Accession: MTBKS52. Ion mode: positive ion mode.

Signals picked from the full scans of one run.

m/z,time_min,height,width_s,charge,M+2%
807.687,6.41,5.5e1,3,2,-
1196.302,6.41,4.3e1,2,-,-
417.070,6.41,2.9e1,3,2,-
725.184,6.41,2.2e1,4,-,-
177.055,6.42,5.6e1,4,-,-
605.294,6.42,3.4e1,3,-,-
871.155,6.42,2.3e1,4,-,-
269.136,6.46,4.5e1,6,-,-
730.212,6.48,5.2e1,3,-,-
166.086,6.49,6.1e1,3,-,-
405.113,6.49,4.1e1,4,-,-
568.320,6.50,5.2e1,4,-,-
128.951,6.62,5.7e1,66,-,-
769.361,6.62,5.1e1,4,1,-
801.289,6.62,3.9e1,3,-,-
729.363,6.62,3.8e1,3,-,-
186.959,6.64,4.4e1,9,-,-
526.271,6.64,3.2e1,3,-,-
568.313,6.66,5.4e1,5,1,-
141.959,6.69,4.0e1,53,-,-
111.981,6.71,2.1e1,9,-,-
317.247,6.71,2.0e1,4,-,-
557.167,6.75,5.5e1,4,-,-
838.263,6.76,2.7e1,3,-,-
558.162,6.76,2.3e1,4,-,-
186.956,6.84,4.8e1,24,-,-
599.168,6.92,3.3e1,4,-,-
112.015,6.98,3.1e1,41,-,-
616.274,6.99,2.4e1,4,-,-
563.286,6.99,2.3e1,4,-,-
631.141,7.00,3.0e1,3,1,-
491.133,7.00,2.3e1,4,-,-
621.271,7.00,2.2e1,3,-,-
169.974,7.00,2.2e1,5,-,-
557.160,7.01,8.6e1,3,-,-
130.966,7.01,6.5e1,76,-,-
491.124,7.01,2.2e1,5,-,-
111.984,7.05,2.6e1,9,-,-
839.233,7.06,2.3e1,6,-,-
333.090,7.07,5.5e1,4,-,-
330.071,7.07,4.2e1,5,-,-
861.207,7.08,2.0e1,3,-,-
645.285,7.09,3.3e1,3,-,-
141.960,7.09,4.2e1,17,-,-
549.127,7.11,6.3e1,4,1,-
186.955,7.11,3.5e1,3,-,-
110.017,7.12,2.3e1,20,-,-
301.066,7.15,5.2e1,3,-,-
709.370,7.15,7.8e1,3,-,-
265.213,7.15,3.1e1,4,-,-
353.221,7.16,8.5e1,4,-,-
1091.491,7.16,8.2e1,3,1,48
159.116,7.16,8.1e1,3,-,-
346.256,7.16,7.2e1,4,-,-
360.266,7.16,6.3e1,4,-,-
692.354,7.16,5.5e1,4,-,-
135.117,7.16,5.4e1,4,-,-
594.289,7.16,5.3e1,4,-,-
1094.497,7.16,4.5e1,3,-,-
171.103,7.16,4.4e1,3,-,-
239.175,7.16,4.3e1,3,-,-
167.142,7.16,4.3e1,3,-,-
387.144,7.16,4.1e1,4,-,-
107.086,7.16,2.7e1,4,-,-
385.152,7.17,9.2e1,4,-,-
177.129,7.17,7.6e1,4,-,-
133.099,7.17,5.6e1,3,-,-
307.085,7.17,5.5e1,7,-,-
586.414,7.17,5.2e1,3,-,-
360.273,7.17,4.9e1,4,-,-
266.057,7.18,9.0e1,5,-,-
374.285,7.19,6.6e1,5,-,-
557.160,7.20,8.4e1,4,1,-
297.221,7.22,3.5e1,3,-,-
315.229,7.22,2.5e1,4,-,-
675.218,7.22,2.3e1,3,-,-
661.285,7.24,5.3e1,3,-,-
141.959,7.24,3.6e1,4,-,-
616.280,7.26,3.0e1,3,-,-
186.955,7.27,4.1e1,4,-,-
111.984,7.27,2.2e1,4,-,-
110.017,7.27,2.0e1,17,-,-
659.134,7.29,4.6e1,3,-,-
549.133,7.30,4.5e1,3,-,-
141.961,7.31,3.6e1,6,-,-
115.968,7.31,2.0e1,8,-,-
113.963,7.33,6.1e1,24,-,-
186.958,7.35,4.6e1,20,-,-
111.983,7.36,2.6e1,15,-,-
401.176,7.41,6.1e1,4,-,-
112.015,7.41,3.0e1,24,-,-
473.133,7.41,2.7e1,3,-,-
396.223,7.42,3.6e1,4,-,-
186.955,7.42,3.5e1,4,-,-
323.081,7.52,7.4e1,3,-,-
511.193,7.52,4.2e1,3,-,-
324.083,7.52,2.7e1,4,-,-
285.063,7.53,5.6e1,3,-,-
193.122,7.53,2.3e1,2,-,-
186.959,7.56,2.8e1,3,-,-
525.135,7.57,3.0e1,3,-,-
626.457,7.59,6.9e1,3,-,-
686.440,7.59,5.6e1,3,-,-
267.063,7.59,5.6e1,5,-,-
885.234,7.59,4.8e1,2,-,-
362.286,7.59,4.8e1,5,-,-
725.391,7.59,3.0e1,3,-,-
886.226,7.59,2.9e1,3,-,-
387.166,7.59,9.1e1,5,-,-
699.428,7.59,8.9e1,3,1,-
135.115,7.59,8.0e1,4,-,-
661.482,7.59,7.9e1,3,-,-
167.142,7.59,7.6e1,5,-,-
259.206,7.59,7.3e1,4,-,-
596.295,7.59,7.3e1,4,1,-
710.396,7.59,6.5e1,3,-,-
171.101,7.59,6.4e1,4,-,-
313.234,7.59,6.2e1,3,-,-
151.111,7.59,6.2e1,3,-,-
1100.556,7.59,5.8e1,3,1,-
1047.635,7.59,5.3e1,3,-,-
214.154,7.59,3.5e1,4,-,-
697.374,7.59,3.3e1,4,-,-
726.397,7.59,2.5e1,2,-,-
131.086,7.59,2.3e1,3,-,-
369.192,7.60,7.5e1,4,1,-
481.313,7.60,5.4e1,4,-,-
723.395,7.60,4.9e1,5,-,-
161.132,7.60,3.3e1,5,-,-
1109.558,7.60,3.1e1,4,-,-
163.110,7.60,3.0e1,3,-,-
111.079,7.60,2.8e1,3,-,-
107.084,7.60,2.8e1,4,-,-
117.068,7.60,2.2e1,3,-,-
376.300,7.61,6.1e1,3,-,-
612.292,7.61,4.7e1,3,-,-
389.164,7.61,4.1e1,4,-,-
301.252,7.62,3.3e1,3,-,-
613.301,7.63,3.3e1,4,-,-
128.951,7.65,4.5e1,4,-,-
141.960,7.65,3.1e1,4,-,-
600.296,7.67,7.4e1,5,-,-
109.102,7.69,3.4e1,5,-,-
155.108,7.69,2.8e1,4,-,-
603.307,7.69,2.4e1,3,-,-
480.234,7.70,9.2e1,3,-,-
749.291,7.70,8.7e1,4,1,-
452.219,7.70,8.3e1,4,-,-
198.158,7.70,6.4e1,3,-,-
1462.698,7.70,4.4e1,2,-,-
123.082,7.70,4.2e1,4,-,-
215.164,7.70,3.4e1,3,-,-
167.144,7.70,2.7e1,4,-,-
762.291,7.70,2.0e1,2,1,-
135.117,7.70,9.3e1,3,-,-
121.100,7.70,7.9e1,3,-,-
524.256,7.70,5.4e1,3,-,-
467.260,7.70,5.0e1,3,-,-
105.069,7.70,5.0e1,4,-,-
137.096,7.70,2.4e1,4,-,-
107.086,7.70,2.2e1,4,-,-
277.086,7.70,2.0e1,4,-,-
273.076,7.71,6.4e1,4,-,-
552.321,7.72,2.5e1,5,-,-
552.329,7.73,3.6e1,5,-,-
425.249,7.73,2.9e1,4,-,-
385.258,7.74,3.7e1,4,-,-
566.304,7.75,4.7e1,3,-,-
110.018,7.76,2.6e1,13,-,-
128.951,7.77,5.5e1,44,-,-
186.957,7.78,4.5e1,40,-,-
130.966,7.82,6.2e1,83,-,-
575.251,7.82,3.2e1,3,-,-
293.208,7.82,3.1e1,3,-,-
111.984,7.82,2.6e1,12,-,-
309.204,7.86,4.1e1,5,-,-
291.196,7.86,3.4e1,4,-,-
349.199,7.87,2.1e1,4,-,-
115.965,7.88,2.2e1,19,-,-
617.227,7.92,2.7e1,3,-,-
681.276,7.92,2.0e1,4,-,-
602.343,7.92,7.8e1,4,1,-
680.262,7.92,6.3e1,4,-,-
682.270,7.92,4.6e1,4,-,-
576.197,7.92,3.1e1,3,1,-
505.272,7.93,7.0e1,4,-,-
620.214,7.93,2.2e1,3,-,-
249.061,7.93,2.0e1,5,-,-
679.253,7.94,3.7e1,4,-,-
1223.546,7.94,3.5e1,3,-,-
302.251,7.95,6.1e1,3,-,-
1191.631,7.95,4.5e1,3,1,-
566.305,7.95,3.5e1,4,-,-
1186.677,7.95,3.0e1,3,-,-
283.241,7.96,8.9e1,5,-,-
112.015,7.96,3.2e1,16,-,-
273.220,7.96,2.6e1,4,-,-
275.202,7.96,2.3e1,4,-,-
312.118,7.96,2.1e1,4,-,-
299.234,7.97,8.0e1,4,-,-
605.288,7.97,6.8e1,3,1,-
485.285,7.97,5.2e1,3,-,-
565.292,7.97,3.9e1,4,-,-
529.277,7.97,3.1e1,4,-,-
547.287,7.97,7.9e1,3,-,-
636.222,7.97,6.1e1,4,-,-
485.275,7.97,6.1e1,4,-,-
511.260,7.97,3.6e1,5,-,-
548.278,7.98,3.2e1,4,-,-
141.960,8.03,4.3e1,19,-,-
550.308,8.07,2.7e1,2,-,-
679.259,8.08,2.1e1,3,1,-
110.020,8.11,2.0e1,5,-,-
112.959,8.14,2.0e1,5,-,-
113.963,8.14,6.7e1,89,-,-
149.021,8.14,3.9e1,5,-,-
141.958,8.19,4.1e1,7,-,-
111.982,8.23,2.2e1,5,-,-
181.124,8.37,2.4e1,3,-,-
353.228,8.40,6.2e1,5,-,-
111.980,8.40,2.6e1,7,-,-
169.980,8.41,2.6e1,5,-,-
109.102,8.41,2.5e1,4,-,-
366.141,8.41,2.2e1,3,-,-
547.282,8.44,4.1e1,4,-,-
565.288,8.44,2.4e1,4,-,-
299.231,8.44,2.2e1,4,-,-
351.212,8.45,5.8e1,6,-,-
141.961,8.45,3.3e1,5,-,-
299.237,8.45,2.6e1,6,-,-
139.984,8.48,2.3e1,4,-,-
128.953,8.50,4.9e1,4,-,-
265.103,8.52,8.7e1,4,-,-
186.955,8.53,3.9e1,4,-,-
139.989,8.57,2.3e1,17,-,-
128.951,8.59,5.0e1,36,-,-
141.960,8.62,4.0e1,4,-,-
265.103,8.67,9.4e1,4,-,-
186.958,8.74,4.5e1,35,-,-
274.270,8.75,2.2e1,6,-,-
476.268,8.88,6.3e1,5,1,-
334.230,8.88,3.8e1,4,-,-
275.199,8.89,7.8e1,6,-,-
476.275,8.89,5.7e1,5,1,-
333.201,8.90,4.3e1,6,-,-
110.017,8.90,3.1e1,25,-,-
536.332,8.92,3.5e1,6,-,-
518.313,8.92,2.9e1,3,-,-
186.954,9.03,3.9e1,6,-,-
826.258,9.11,8.7e1,4,1,49
425.132,9.11,7.8e1,8,-,-
369.167,9.11,7.1e1,4,1,-
440.096,9.11,2.6e1,2,-,-
489.230,9.12,8.6e1,5,-,-
486.097,9.12,6.8e1,6,-,-
487.101,9.12,4.4e1,5,1,-
147.061,9.12,2.9e1,4,-,-
471.242,9.12,2.1e1,3,-,-
147.064,9.12,3.3e1,5,-,-
321.036,9.12,2.5e1,5,-,-
724.221,9.12,2.1e1,4,-,-
268.130,9.13,2.3e1,3,-,-
405.205,9.14,6.9e1,3,-,-
288.289,9.14,5.4e1,6,-,-
488.262,9.14,4.5e1,6,-,-
811.296,9.14,2.7e1,5,-,-
128.952,9.18,4.4e1,13,-,-
139.989,9.21,2.2e1,11,-,-
277.178,9.25,2.4e1,4,-,-
418.228,9.29,2.1e1,4,-,-
128.951,9.31,4.4e1,13,-,-
113.964,9.34,6.0e1,49,1,-
186.959,9.36,3.7e1,8,-,-
275.201,9.37,4.4e1,6,-,-
333.201,9.38,2.7e1,7,-,-
275.196,9.39,4.1e1,6,-,-
186.962,9.40,4.1e1,7,-,-
186.957,9.45,5.0e1,14,-,-
141.960,9.47,4.6e1,36,-,-
316.281,9.47,3.7e1,6,-,-
139.983,9.50,2.3e1,3,-,-
100.507,9.50,2.2e1,9,-,-
128.952,9.50,4.2e1,9,1,-
433.233,9.51,2.0e1,6,-,-
333.204,9.56,2.0e1,4,-,-
154.994,9.58,2.2e1,6,-,-
275.203,9.60,2.0e1,3,-,-
112.015,9.65,5.5e1,54,-,-
115.964,9.66,2.4e1,23,-,-
139.986,9.70,2.1e1,10,-,-
186.961,9.71,3.8e1,7,-,-
128.951,9.72,4.1e1,17,-,-
275.198,9.72,2.7e1,6,-,-
186.957,9.77,3.4e1,5,-,-
154.988,9.77,2.1e1,6,-,-
277.217,9.85,2.1e1,3,-,-
184.081,9.86,2.0e1,5,-,-
186.961,9.89,3.5e1,6,-,-
128.950,9.94,3.6e1,4,-,-
139.988,10.00,2.6e1,9,-,-
141.962,10.00,4.2e1,28,-,-
128.952,10.02,3.8e1,7,-,-
184.987,10.03,2.3e1,8,-,-
111.519,10.03,2.3e1,28,-,-
446.245,10.07,4.8e1,3,1,-
437.193,10.10,4.3e1,6,-,-
295.223,10.10,4.0e1,6,-,-
130.966,10.11,3.6e1,17,-,-
438.197,10.11,2.2e1,4,-,-
186.959,10.13,3.5e1,13,-,-
319.300,10.14,2.3e1,3,-,-
360.309,10.18,8.0e1,13,1,-
113.964,10.19,5.2e1,66,-,-
158.962,10.20,8.6e1,20,1,-
128.952,10.21,3.6e1,16,-,-
100.507,10.22,2.7e1,43,-,-
1032.534,10.24,3.6e1,6,1,-
338.240,10.26,3.8e1,3,-,-
111.517,10.26,2.4e1,8,-,-
382.263,10.27,3.8e1,3,-,-
297.242,10.27,2.5e1,7,-,-
277.219,10.27,2.0e1,4,-,-
191.179,10.27,3.3e1,11,-,-
186.962,10.27,2.6e1,6,-,-
295.233,10.27,2.0e1,3,-,-
346.294,10.28,7.1e1,12,-,-
341.266,10.31,2.4e1,5,-,-
515.316,10.32,6.4e1,7,1,-
704.828,10.32,5.3e1,4,-,-
135.117,10.32,3.8e1,13,1,-
398.259,10.32,2.3e1,3,-,-
191.173,10.32,2.3e1,3,-,-
733.290,10.33,4.3e1,3,-,-
405.330,10.33,3.3e1,6,-,-
673.298,10.33,2.6e1,5,-,-
705.824,10.33,6.4e1,7,1,-
702.352,10.33,3.5e1,7,-,-
1043.514,10.34,2.8e1,4,2,-
336.253,10.34,2.8e1,9,-,-
677.367,10.35,8.7e1,7,1,-
366.142,10.35,8.4e1,7,2,-
704.323,10.35,6.6e1,6,-,-
571.238,10.35,4.9e1,6,-,-
569.240,10.35,4.1e1,5,-,-
707.320,10.35,3.0e1,4,-,-
285.121,10.35,2.0e1,5,-,-
368.143,10.36,6.7e1,7,2,-
1375.721,10.36,3.9e1,4,1,-
243.208,10.36,3.6e1,5,-,-
474.253,10.36,2.7e1,6,-,-
615.294,10.36,2.5e1,7,1,-
404.336,10.37,9.2e1,12,1,-
390.319,10.38,7.9e1,10,1,-
1032.516,10.39,3.1e1,5,-,-
186.958,10.39,3.0e1,7,-,-
405.333,10.41,2.2e1,4,-,-
498.263,10.43,3.0e1,4,-,-
158.962,10.45,6.9e1,17,-,-
213.151,10.47,3.1e1,5,-,-
130.965,10.47,2.7e1,4,-,-
516.306,10.48,2.4e1,5,-,-
1035.616,10.48,2.2e1,4,-,-
450.229,10.48,2.0e1,6,-,-
213.147,10.49,2.9e1,4,-,-
412.209,10.49,4.4e1,8,-,-
115.968,10.49,2.0e1,5,-,-
617.239,10.50,4.8e1,6,1,-
130.967,10.50,2.9e1,36,-,-
286.615,10.50,2.3e1,6,-,-
286.621,10.51,2.2e1,5,-,-
452.237,10.52,7.8e1,6,1,-
240.101,10.52,3.2e1,5,-,-
500.307,10.52,2.3e1,3,-,-
139.992,10.54,2.4e1,6,-,-
426.261,10.59,2.2e1,8,-,-
677.372,10.60,4.1e1,6,-,-
243.208,10.60,3.2e1,6,-,-
569.237,10.60,3.2e1,5,1,-
734.288,10.60,2.0e1,5,-,-
497.311,10.60,7.2e1,6,-,-
186.959,10.60,3.9e1,15,-,-
1043.504,10.60,2.8e1,5,-,-
715.327,10.60,2.2e1,5,-,-
367.143,10.61,7.9e1,5,2,-
315.191,10.61,7.5e1,6,-,-
704.327,10.61,7.4e1,5,2,-
659.362,10.61,7.2e1,6,-,-
733.297,10.61,5.0e1,6,-,-
262.228,10.61,4.2e1,3,-,-
673.302,10.61,3.3e1,6,-,-
707.310,10.61,3.0e1,5,-,-
1376.725,10.61,2.8e1,4,-,-
1353.740,10.61,2.0e1,5,-,-
515.315,10.62,8.0e1,4,-,-
633.270,10.62,3.5e1,4,-,-
309.203,10.62,2.5e1,6,-,-
735.286,10.62,2.3e1,5,-,-
595.284,10.63,9.1e1,7,1,-
702.345,10.63,4.4e1,2,-,-
368.142,10.63,3.7e1,3,-,-
